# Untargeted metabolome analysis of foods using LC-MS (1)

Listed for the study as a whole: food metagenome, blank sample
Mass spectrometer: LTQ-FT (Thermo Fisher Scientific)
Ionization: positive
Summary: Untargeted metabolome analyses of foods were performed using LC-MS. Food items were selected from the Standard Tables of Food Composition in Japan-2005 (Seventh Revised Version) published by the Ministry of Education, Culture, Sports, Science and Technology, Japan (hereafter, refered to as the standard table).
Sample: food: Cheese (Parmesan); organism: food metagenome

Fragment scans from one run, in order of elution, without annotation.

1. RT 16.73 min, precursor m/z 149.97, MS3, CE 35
(101.790,2.6), (104.018,14.7), (133.028,100.0).

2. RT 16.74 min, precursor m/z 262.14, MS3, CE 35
(104.129,5.6), (120.910,8.7), (129.789,8.7), (142.020,2.5), (147.075,39.1), (234.103,100.0).

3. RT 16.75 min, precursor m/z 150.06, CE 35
(103.990,35.6), (132.930,100.0).

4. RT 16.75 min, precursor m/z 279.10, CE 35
(103.972,4.0), (115.989,12.3), (132.942,16.1), (136.014,6.4), (150.040,100.0), (167.164,3.3), (204.997,4.0), (216.092,3.7), (232.900,10.6), (237.033,2.7), (251.104,2.3), (261.015,5.8), (262.152,23.4).

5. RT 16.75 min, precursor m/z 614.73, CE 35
(224.085,27.1), (446.478,41.1), (478.222,49.1), (484.036,43.7), (492.309,31.7), (496.201,100.0), (497.132,78.0), (500.531,38.4), (547.252,35.2), (554.918,43.3), (569.385,33.8), (578.287,40.3), (579.074,47.2), (596.687,39.6).

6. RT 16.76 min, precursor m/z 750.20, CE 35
(387.290,34.7), (603.409,13.7), (618.087,27.7), (619.550,57.5), (675.358,100.0).

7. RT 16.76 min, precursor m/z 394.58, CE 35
(236.197,37.7), (249.294,41.6), (249.920,26.2), (263.907,15.6), (269.197,48.9), (275.100,35.7), (276.004,90.9), (288.929,12.5), (304.013,100.0), (305.273,23.6), (308.869,36.8), (319.319,26.7), (353.010,12.5), (359.176,4.6).

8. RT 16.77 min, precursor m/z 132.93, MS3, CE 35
(56.785,2.9), (60.908,20.5), (74.880,14.1), (77.001,3.3), (84.928,36.7), (86.925,94.3), (88.989,5.1), (104.935,100.0), (114.854,7.8).

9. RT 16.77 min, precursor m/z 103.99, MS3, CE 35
(55.945,100.0).

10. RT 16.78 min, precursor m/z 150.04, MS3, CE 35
(104.041,37.4), (112.924,3.5), (132.878,100.0).

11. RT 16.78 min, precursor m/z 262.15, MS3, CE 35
(62.670,7.8), (104.074,15.2), (105.133,5.9), (120.905,2.4), (130.019,15.8), (147.256,23.6), (216.097,6.5), (220.157,9.5), (234.053,100.0).

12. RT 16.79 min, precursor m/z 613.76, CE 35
(361.893,32.6), (414.122,24.0), (466.773,80.8), (467.713,22.3), (496.181,100.0), (497.022,64.2), (539.210,30.7), (546.019,45.9), (555.237,96.5), (567.217,26.2), (568.503,28.3), (575.089,35.7), (577.261,30.8), (596.422,61.6).

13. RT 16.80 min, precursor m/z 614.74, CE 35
(460.196,100.0), (464.963,52.5), (569.197,27.0), (578.467,84.2).

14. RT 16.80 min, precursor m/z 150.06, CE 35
(103.964,30.0), (132.901,100.0).

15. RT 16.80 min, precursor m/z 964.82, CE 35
(731.214,23.0), (755.657,17.0), (825.041,76.8), (867.159,50.3), (921.125,49.0), (947.052,100.0).

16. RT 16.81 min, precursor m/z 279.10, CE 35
(103.909,7.1), (115.989,12.3), (132.964,15.8), (150.046,100.0), (165.182,2.1), (190.039,3.3), (225.274,2.6), (233.012,11.7), (234.186,4.9), (250.984,2.1), (261.086,19.5), (262.060,42.6).

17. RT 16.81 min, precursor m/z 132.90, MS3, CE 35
(56.832,3.2), (60.855,12.1), (74.889,16.0), (84.949,34.2), (86.936,100.0), (88.893,5.2), (104.969,81.9).

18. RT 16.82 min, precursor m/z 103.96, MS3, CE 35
(55.933,100.0), (87.615,2.4).

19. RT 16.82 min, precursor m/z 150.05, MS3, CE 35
(103.918,29.9), (133.007,100.0).

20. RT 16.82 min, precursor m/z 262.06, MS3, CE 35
(103.980,9.7), (113.817,6.5), (120.962,6.3), (129.953,3.5), (147.100,14.6), (185.673,9.5), (220.116,11.4), (234.071,100.0).

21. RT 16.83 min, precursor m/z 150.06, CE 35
(103.990,26.8), (132.923,100.0).

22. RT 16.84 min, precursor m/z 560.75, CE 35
(244.092,15.1), (250.135,8.5), (340.270,100.0), (358.353,11.9), (443.123,10.5), (460.168,50.8), (471.356,30.0), (489.285,19.4), (493.262,7.0), (501.473,7.7), (503.197,8.2), (517.339,13.5), (523.774,8.9), (543.323,57.0).

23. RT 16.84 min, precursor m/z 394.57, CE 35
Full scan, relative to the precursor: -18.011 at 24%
(152.136,38.9), (297.107,24.8), (303.948,61.1), (318.919,17.0), (336.129,88.4), (348.159,50.0), (352.974,20.3), (376.224,100.0), (377.105,37.5).

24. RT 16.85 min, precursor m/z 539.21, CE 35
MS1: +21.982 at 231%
(270.912,4.9), (318.163,100.0), (335.967,13.3), (390.028,3.9), (394.466,5.0), (407.905,5.9), (421.207,10.8), (465.051,6.1), (479.160,4.7), (493.068,14.5), (503.176,19.3), (520.626,17.8), (521.267,74.2), (522.579,10.4).

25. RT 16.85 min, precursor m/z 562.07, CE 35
(340.151,82.7), (341.108,14.6), (358.313,10.4), (431.360,6.8), (443.831,12.1), (460.277,28.1), (461.384,9.4), (471.156,21.1), (472.251,6.3), (489.271,39.1), (490.359,7.3), (516.130,7.6), (543.233,100.0), (544.220,22.7).

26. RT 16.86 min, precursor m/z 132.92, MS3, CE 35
(57.008,5.2), (60.850,16.8), (74.924,17.3), (76.887,3.8), (84.921,21.3), (86.962,100.0), (88.945,11.5), (104.854,86.7), (114.991,2.8).

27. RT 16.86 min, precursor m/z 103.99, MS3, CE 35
(55.937,100.0).

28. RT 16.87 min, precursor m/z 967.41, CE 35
(355.828,9.1), (392.802,65.5), (700.369,33.5), (821.139,9.1), (822.202,10.8), (850.864,28.4), (910.091,21.0), (921.157,22.5), (937.769,100.0), (948.312,35.7).

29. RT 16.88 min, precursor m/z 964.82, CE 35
(625.727,21.9), (847.743,21.9), (897.374,38.2), (946.873,100.0).

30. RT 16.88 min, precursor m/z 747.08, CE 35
(362.931,35.5), (498.445,43.2), (543.497,100.0).

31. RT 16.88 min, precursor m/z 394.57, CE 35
(231.206,23.7), (276.221,100.0), (277.030,21.9), (311.094,17.6), (348.320,14.9), (376.369,22.0).

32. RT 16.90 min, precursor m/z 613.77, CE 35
(210.040,34.5), (365.272,29.0), (465.331,43.8), (467.785,79.0), (468.407,51.4), (481.338,47.9), (482.047,100.0), (484.813,74.8), (495.056,70.5), (496.035,76.1), (522.961,28.9), (555.313,43.2), (568.143,70.9), (595.094,29.2).

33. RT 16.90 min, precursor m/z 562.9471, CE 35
(184.946,14.4), (262.331,33.3), (341.122,100.0), (342.256,15.7), (402.305,9.8), (440.478,9.5), (444.003,29.5), (461.347,28.4), (472.267,14.4), (473.318,24.7), (494.902,8.6), (505.207,10.9), (544.297,88.2), (545.529,9.8).

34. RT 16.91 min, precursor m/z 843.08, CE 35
(639.967,31.6), (694.453,14.9), (697.206,83.2), (702.911,45.0), (717.329,48.3), (753.478,100.0), (789.419,59.8).

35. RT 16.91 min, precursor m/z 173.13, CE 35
(86.041,8.8), (114.937,8.9), (116.026,87.1), (116.998,9.1), (127.046,42.5), (131.951,100.0), (145.164,10.3), (154.976,26.8).

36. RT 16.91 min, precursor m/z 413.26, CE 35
(188.982,24.3), (211.213,8.2), (218.995,18.2), (276.233,5.3), (281.247,13.2), (281.937,15.0), (295.258,17.3), (301.224,100.0), (307.128,13.1), (313.341,13.3), (345.224,10.2), (356.068,21.2).

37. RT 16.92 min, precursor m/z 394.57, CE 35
(201.250,41.5), (231.951,43.6), (263.234,36.6), (276.079,97.0), (287.933,37.3), (336.146,10.6), (377.131,100.0), (385.923,24.0).

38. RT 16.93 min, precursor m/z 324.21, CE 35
(225.031,11.7), (268.171,100.0).

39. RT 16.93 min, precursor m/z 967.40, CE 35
(467.119,42.0), (793.069,82.7), (849.684,100.0), (909.208,69.4), (910.313,57.7), (921.973,43.9), (931.522,48.4).

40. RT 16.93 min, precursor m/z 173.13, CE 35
(76.965,3.1), (116.012,60.8), (126.963,47.3), (130.053,6.9), (131.879,100.0), (155.002,47.5).

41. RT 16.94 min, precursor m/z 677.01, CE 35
(430.208,23.6), (527.902,19.8), (545.177,61.5), (546.222,50.0), (557.952,25.4), (562.353,100.0), (573.507,26.5), (617.148,19.8), (628.189,34.0).

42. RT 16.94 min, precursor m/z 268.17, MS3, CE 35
(212.151,100.0), (252.163,11.0).

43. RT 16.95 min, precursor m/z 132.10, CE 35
(86.000,100.0).

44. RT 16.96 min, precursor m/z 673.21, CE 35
(312.006,43.1), (558.426,100.0).

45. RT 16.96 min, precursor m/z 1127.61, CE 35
(463.848,21.3), (554.687,27.5), (1069.472,88.3), (1108.215,100.0).

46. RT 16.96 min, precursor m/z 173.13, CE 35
(72.978,5.8), (116.057,63.4), (117.009,4.2), (127.069,23.9), (131.842,100.0), (144.892,4.3), (155.126,72.8), (156.079,14.0).

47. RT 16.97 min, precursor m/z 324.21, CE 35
(207.220,3.3), (212.077,3.9), (224.908,6.4), (268.190,100.0), (288.033,2.1), (306.934,5.0).

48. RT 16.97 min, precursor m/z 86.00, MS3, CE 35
(68.974,100.0).

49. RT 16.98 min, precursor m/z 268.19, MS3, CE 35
(212.191,100.0), (252.212,7.5).

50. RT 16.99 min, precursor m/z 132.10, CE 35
(85.931,100.0).

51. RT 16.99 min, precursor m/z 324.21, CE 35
(224.996,8.4), (268.240,100.0).

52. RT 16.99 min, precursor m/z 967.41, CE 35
(849.177,38.9), (894.102,73.4), (909.770,74.5), (914.469,100.0), (931.045,45.8).

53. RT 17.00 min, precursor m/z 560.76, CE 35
(244.023,3.4), (340.281,46.8), (358.252,3.3), (428.144,2.9), (460.353,20.8), (471.219,9.6), (489.440,10.2), (500.112,2.0), (500.994,2.7), (503.274,3.5), (524.118,2.5), (543.353,100.0).

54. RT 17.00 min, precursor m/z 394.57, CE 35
(161.871,6.3), (191.127,8.8), (225.890,4.2), (253.187,10.9), (265.012,7.1), (276.127,100.0), (276.958,7.8), (294.120,11.3), (304.028,54.7), (305.112,17.5), (321.653,12.7), (330.315,5.6), (359.070,13.0), (376.147,36.0).

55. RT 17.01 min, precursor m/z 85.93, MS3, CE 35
(68.961,100.0).

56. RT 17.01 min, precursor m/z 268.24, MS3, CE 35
(212.067,100.0), (252.139,10.1).

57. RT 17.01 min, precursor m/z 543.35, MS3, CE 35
(226.005,31.2), (250.030,43.9), (268.193,11.9), (340.292,100.0), (351.192,59.1), (352.201,41.9), (358.337,13.1), (453.301,41.5).

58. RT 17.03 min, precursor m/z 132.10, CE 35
(85.949,100.0).

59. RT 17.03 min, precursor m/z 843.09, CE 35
(537.975,33.1), (561.810,12.3), (678.134,10.4), (688.835,100.0), (696.830,25.4), (712.099,19.1), (715.806,69.4), (805.813,26.9), (806.860,30.7), (825.130,22.9).

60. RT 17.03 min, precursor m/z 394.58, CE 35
(250.898,22.3), (262.967,80.6), (276.232,35.3), (280.218,22.3), (283.687,46.7), (293.158,22.3), (304.170,85.4), (337.322,59.7), (358.134,100.0), (365.277,53.2), (377.262,50.1).

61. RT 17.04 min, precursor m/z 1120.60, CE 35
(657.009,20.8), (829.408,100.0), (968.898,47.4).

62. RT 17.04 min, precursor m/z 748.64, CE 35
(311.057,60.9), (374.270,75.7), (531.045,81.0), (561.091,45.2), (564.382,45.9), (609.383,100.0), (630.261,43.2), (644.877,31.5), (674.481,60.3), (690.214,35.4), (730.399,29.9).

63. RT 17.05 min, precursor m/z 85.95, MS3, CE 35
(68.965,100.0).

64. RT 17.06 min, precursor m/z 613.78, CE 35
(387.764,100.0), (495.447,32.6), (496.369,18.6), (498.364,86.9), (507.392,54.0), (509.348,45.5), (538.423,32.6), (554.635,19.6), (555.964,63.4), (577.034,33.0), (578.165,25.1), (583.004,23.6), (584.211,90.7), (595.429,92.7).

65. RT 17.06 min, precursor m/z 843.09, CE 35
(777.840,43.3), (791.385,100.0).

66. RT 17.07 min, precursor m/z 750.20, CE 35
(563.519,74.9), (596.858,100.0), (627.055,72.6), (631.217,41.3), (632.754,83.9), (661.373,51.5), (675.823,81.1), (692.362,83.1), (713.621,81.1).

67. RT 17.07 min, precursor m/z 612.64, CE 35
(328.172,29.5), (433.760,51.0), (446.020,20.9), (462.296,100.0), (465.205,19.4), (474.223,32.4), (481.143,78.4), (494.217,74.5), (521.740,45.6), (538.935,57.8), (576.163,42.2).

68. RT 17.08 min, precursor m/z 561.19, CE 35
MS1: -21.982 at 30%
(250.010,4.8), (340.202,63.3), (351.211,3.5), (388.154,4.4), (416.182,4.0), (418.259,4.1), (432.038,6.5), (443.340,6.5), (445.203,4.4), (460.250,40.6), (471.226,21.9), (489.303,12.3), (525.078,3.1), (543.399,100.0).

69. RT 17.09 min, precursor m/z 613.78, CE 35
(313.149,94.9), (426.383,48.2), (450.774,26.8), (467.307,54.5), (482.105,55.5), (487.206,35.6), (497.008,79.8), (548.261,37.1), (553.354,42.2), (567.506,100.0), (568.156,40.7), (570.124,62.8), (595.815,69.7), (596.969,70.1).

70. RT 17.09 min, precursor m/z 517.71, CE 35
(299.177,58.6), (300.270,54.1), (365.113,50.9), (371.179,63.8), (386.011,100.0), (398.128,51.8), (399.931,41.7), (402.260,42.2), (412.411,94.5), (421.150,79.9), (427.359,75.9), (481.233,69.3), (498.424,42.9), (501.387,54.1).

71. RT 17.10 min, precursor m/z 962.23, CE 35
(660.099,27.6), (831.046,38.0), (844.362,20.6), (871.022,100.0), (873.752,41.7), (875.831,17.0), (918.121,71.4), (926.634,34.5).

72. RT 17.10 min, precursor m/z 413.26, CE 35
(248.107,4.6), (263.159,11.2), (281.841,8.4), (297.226,4.9), (298.189,8.4), (301.237,100.0), (339.840,4.9), (345.248,4.5), (353.128,12.1), (355.028,16.2), (356.267,3.5), (365.220,3.7), (374.903,4.1), (377.112,11.1).

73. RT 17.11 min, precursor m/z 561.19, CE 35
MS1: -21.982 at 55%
(189.911,5.3), (244.243,6.4), (340.189,50.2), (442.984,5.8), (453.287,7.1), (460.158,52.6), (471.318,27.5), (489.286,35.4), (504.384,8.3), (524.446,6.5), (525.109,8.9), (533.727,12.6), (543.355,100.0), (544.551,5.7).

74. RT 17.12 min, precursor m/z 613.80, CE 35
(495.410,78.5), (522.935,58.4), (574.896,100.0).

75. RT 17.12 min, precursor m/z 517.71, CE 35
(327.876,36.0), (373.161,26.4), (376.058,23.9), (384.656,36.5), (388.206,23.5), (399.038,21.5), (403.293,100.0), (420.034,19.4), (421.302,100.0), (427.988,28.8), (459.259,38.3), (472.425,63.4), (476.321,32.5), (482.237,37.3).

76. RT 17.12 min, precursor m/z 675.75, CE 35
(528.684,100.0), (536.456,66.2), (570.156,70.4), (640.435,32.9).

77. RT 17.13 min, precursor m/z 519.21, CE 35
(335.698,9.1), (340.013,15.2), (343.900,18.7), (370.086,35.0), (391.118,33.9), (421.093,100.0), (429.298,64.6), (431.422,9.2), (447.151,27.4), (474.681,39.3), (480.236,28.2), (482.993,18.0).

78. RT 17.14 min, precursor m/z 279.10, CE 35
(104.061,3.3), (115.986,6.4), (132.983,16.8), (136.028,5.3), (149.999,100.0), (204.916,3.8), (216.114,3.0), (233.108,11.9), (261.106,6.3), (262.174,27.7).

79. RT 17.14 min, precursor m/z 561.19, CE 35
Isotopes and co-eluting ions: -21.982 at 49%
(244.178,3.2), (249.962,5.7), (340.158,56.6), (441.886,2.6), (443.025,5.5), (453.444,4.6), (460.184,22.6), (461.283,4.4), (471.210,11.4), (489.264,19.0), (503.219,8.3), (504.096,3.1), (543.208,100.0), (544.268,6.8).

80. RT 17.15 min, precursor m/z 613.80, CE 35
(410.346,56.8), (448.980,51.0), (467.175,48.4), (495.189,99.2), (497.300,24.7), (512.773,36.5), (521.102,21.4), (546.014,18.0), (553.905,68.1), (556.159,78.1), (567.471,100.0), (595.051,50.7).

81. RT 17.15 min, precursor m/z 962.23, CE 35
(275.844,100.0).

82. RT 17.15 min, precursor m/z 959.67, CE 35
(556.122,23.6), (858.819,100.0), (891.080,54.1).

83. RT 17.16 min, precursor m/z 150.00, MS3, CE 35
(104.016,23.0), (133.012,100.0).

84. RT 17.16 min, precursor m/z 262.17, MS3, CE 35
(104.019,6.8), (114.002,4.6), (120.881,30.1), (130.015,7.7), (132.965,3.3), (146.999,23.2), (186.180,14.7), (215.757,13.8), (220.190,9.1), (234.073,100.0).

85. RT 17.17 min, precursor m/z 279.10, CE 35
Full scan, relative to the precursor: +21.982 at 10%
(103.979,5.0), (116.014,7.7), (132.877,13.0), (136.130,3.2), (149.928,100.0), (215.985,4.7), (233.065,7.9), (242.951,2.1), (261.035,5.0), (262.213,26.8).

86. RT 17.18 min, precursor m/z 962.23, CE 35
(496.861,29.8), (781.088,16.9), (835.748,25.7), (846.169,16.9), (899.519,11.5), (901.965,25.3), (925.662,91.4), (942.841,100.0).

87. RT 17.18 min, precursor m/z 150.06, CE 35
(103.938,33.2), (132.936,100.0).

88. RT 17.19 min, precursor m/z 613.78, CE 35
(186.086,32.1), (415.317,31.6), (452.113,83.2), (465.721,34.6), (467.104,65.5), (479.141,42.4), (482.099,33.1), (495.574,30.1), (526.127,33.0), (540.831,53.8), (556.171,100.0), (567.488,40.0), (575.003,23.9), (577.105,66.7).

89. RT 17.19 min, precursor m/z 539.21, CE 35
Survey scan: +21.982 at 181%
(318.129,100.0), (413.429,6.3), (465.494,15.6), (480.888,16.8), (501.174,24.6), (502.957,16.3), (521.218,74.4).

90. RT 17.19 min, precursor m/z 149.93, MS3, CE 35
(103.857,35.6), (132.979,100.0).

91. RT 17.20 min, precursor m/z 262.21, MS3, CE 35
(103.935,11.3), (113.900,41.1), (121.026,32.9), (130.060,74.8), (147.182,18.3), (185.966,12.6), (216.006,26.8), (233.847,100.0).
